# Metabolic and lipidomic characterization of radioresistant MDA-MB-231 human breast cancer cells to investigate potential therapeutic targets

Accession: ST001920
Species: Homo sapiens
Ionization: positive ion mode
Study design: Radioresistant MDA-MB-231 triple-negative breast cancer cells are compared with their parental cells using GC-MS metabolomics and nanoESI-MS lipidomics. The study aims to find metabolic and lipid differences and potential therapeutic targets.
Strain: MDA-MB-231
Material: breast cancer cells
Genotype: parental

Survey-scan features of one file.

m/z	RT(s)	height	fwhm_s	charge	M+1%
816.3	119	2.2e4	1	-	-
841.1	119	2.2e4	2	1	71
617.0	119	2.1e4	2	-	-
1037.3	119	2.1e4	1	-	-
625.0	119	2.0e4	4	-	-
806.6	119	2.0e4	2	-	-
840.8	119	2.0e4	2	1	77
822.2	119	2.0e4	1	-	-
783.4	119	2.0e4	4	-	-
609.5	119	2.0e4	2	-	-
799.6	119	1.9e4	1	-	-
1041.8	119	1.8e4	2	1	71
809.1	119	1.8e4	2	-	-
625.3	119	1.8e4	3	-	-
576.8	119	1.7e4	2	-	-
1033.1	119	1.7e4	2	-	-
706.5	119	1.7e4	4	-	-
826.3	119	1.6e4	2	-	-
798.4	119	1.6e4	4	-	-
1038.6	119	1.6e4	3	-	-
748.5	119	1.6e4	4	-	-
504.6	119	1.6e4	3	-	-
810.1	119	1.6e4	2	-	-
719.7	119	1.5e4	4	-	-
1036.3	119	1.5e4	1	-	-
775.4	119	1.5e4	4	-	-
626.5	119	1.5e4	4	-	-
614.5	119	1.5e4	3	-	-
593.8	119	1.5e4	2	-	-
1045.5	119	1.4e4	2	-	-
816.0	119	3.0e4	2	-	-
808.7	119	2.7e4	2	-	-
825.0	119	2.6e4	3	-	-
774.6	119	2.6e4	1	1	56
585.5	119	2.3e4	2	-	-
610.6	119	2.3e4	1	-	-
758.3	119	2.3e4	2	-	-
609.2	119	2.3e4	1	-	-
532.3	119	2.1e4	1	1	52
834.6	119	2.0e4	3	-	-
